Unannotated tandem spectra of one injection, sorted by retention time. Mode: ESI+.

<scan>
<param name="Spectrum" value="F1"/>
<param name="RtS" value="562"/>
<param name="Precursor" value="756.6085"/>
<mass>756.6027 696.5849 694.3567 652.5507 483.3519 397.2963 355.2444 337.2709 337.2398 184.0760 100.1138</mass>
<int>100 39 1 2 2 3 2 2 19 2 3</int>
</scan>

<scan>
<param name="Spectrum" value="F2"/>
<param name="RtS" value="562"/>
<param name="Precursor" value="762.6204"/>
<mass>745.6275 702.5981 680.6154 601.5156 575.4998 573.4877 547.4724 545.4547 519.4444 517.4226 491.4069 489.3934 467.4062 465.3907 463.3774 184.0734</mass>
<int>10 5 100 27 11 28 8 16 8 11 30 10 8 70 29 5</int>
</scan>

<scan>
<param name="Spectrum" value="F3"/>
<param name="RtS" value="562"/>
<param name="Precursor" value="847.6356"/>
<mass>847.6310 680.6147 195.0357 116.9693</mass>
<int>44 7 100 5</int>
</scan>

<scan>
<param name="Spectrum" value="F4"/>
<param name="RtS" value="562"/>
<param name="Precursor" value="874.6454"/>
<mass>874.6442 857.7267 680.6175 601.5156 577.5163 575.4982 217.0176</mass>
<int>100 3 89 7 8 9 47</int>
</scan>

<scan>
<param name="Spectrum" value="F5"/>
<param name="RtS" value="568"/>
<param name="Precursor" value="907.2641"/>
<mass>907.2535 890.7021 890.6717 890.2362 889.7175 848.6436 847.5914 847.4824 847.1148 846.8948 803.0729 713.6310 713.5673 607.5595 605.5332 578.1249 562.4568 519.2601 504.1031 430.0857 429.0883 401.9858 369.1214 356.0719 355.0700 342.0140 341.0178 311.2929 283.2618 282.0469 281.0526 222.0813 221.0831 207.0312 184.0717 59.0634</mass>
<int>100 1 1 3 2 1 2 1 1 1 1 1 1 1 1 1 1 1 1 9 8 1 1 5 8 2 4 2 2 1 2 1 3 1 1 2</int>
</scan>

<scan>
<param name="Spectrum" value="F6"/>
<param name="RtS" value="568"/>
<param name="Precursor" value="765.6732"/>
<mass>765.6721 747.7203 705.5732 705.5314 689.5886 680.6329 680.5961 678.5831 647.5640 632.6655 632.5857 580.5359 579.5371 577.5004 576.5155 523.4747 492.4055 468.4009 467.4003 466.3939 393.3101 393.2975 370.3338 368.3362 365.2845 365.2708 343.2591 323.2175 195.0368 101.1146 100.1116 59.0627</mass>
<int>100 6 9 8 4 9 4 3 1 2 7 30 5 3 2 2 4 2 1 1 2 1 2 2 2 2 1 2 1 2 4 4</int>
</scan>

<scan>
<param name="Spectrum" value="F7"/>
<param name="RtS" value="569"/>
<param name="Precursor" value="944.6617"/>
<mass>944.6740 927.6824 927.6385 909.7712 909.6039 625.4608 597.4401 569.3313 553.2998 483.3859 471.2393 471.2173 427.2548 389.1383 359.3142 341.3062 267.2704</mass>
<int>46 3 16 3 5 12 5 100 21 24 5 6 6 4 43 21 3</int>
</scan>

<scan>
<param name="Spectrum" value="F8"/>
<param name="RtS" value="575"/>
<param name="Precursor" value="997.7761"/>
<mass>997.7806 939.7486 939.7252 937.6119 915.7042 880.7189 803.6836 503.4253 446.3828 446.3626 445.3658 430.3711 429.3723 428.3629 307.3055 289.2856 195.0372 167.0701 100.1116</mass>
<int>100 2 2 3 8 2 4 15 10 6 67 2 10 3 3 3 3 3 2</int>
</scan>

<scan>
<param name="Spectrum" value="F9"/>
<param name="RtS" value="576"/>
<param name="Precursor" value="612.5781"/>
<mass>577.5279 577.5101 339.2906 313.2672 311.2957</mass>
<int>15 33 24 16 100</int>
</scan>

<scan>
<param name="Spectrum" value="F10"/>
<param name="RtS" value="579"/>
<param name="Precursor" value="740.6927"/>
<mass>740.6819 723.4840 723.4404 666.5110 663.6279 579.5429 579.5265 578.5089 553.5062 551.4949 550.4880 525.4803 525.4611 523.4810 523.4557 496.4297 495.4348 494.4324 493.4370 481.4070 469.4042 468.4184 467.3988 466.3979 465.3961 441.3888 441.3674 440.3831 439.3685 438.3532 411.3509 397.3705 341.3027 267.2603 60.0649 59.0623</mass>
<int>100 1 1 1 10 1 1 2 1 2 1 1 1 2 1 1 4 1 1 1 1 1 6 3 1 1 2 3 2 1 1 4 4 1 1 12</int>
</scan>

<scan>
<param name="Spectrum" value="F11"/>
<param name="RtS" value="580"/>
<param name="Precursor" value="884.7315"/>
<mass>884.7335 867.7027 849.6942 849.6659 611.4677 601.5170 599.4995 597.4785 577.5174 575.4985 573.4816 549.4821 313.2712</mass>
<int>100 18 1 2 3 3 4 1 12 42 31 5 2</int>
</scan>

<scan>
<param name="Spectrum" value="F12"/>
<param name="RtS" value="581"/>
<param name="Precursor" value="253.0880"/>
<mass>253.0885 195.0361 152.9886 134.9782 116.9685 59.0632</mass>
<int>12 100 3 6 76 45</int>
</scan>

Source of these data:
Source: Homo sapiens
Sample: material: fasted plasma; clinical group: healthy control; method: positive mode QTOF
Data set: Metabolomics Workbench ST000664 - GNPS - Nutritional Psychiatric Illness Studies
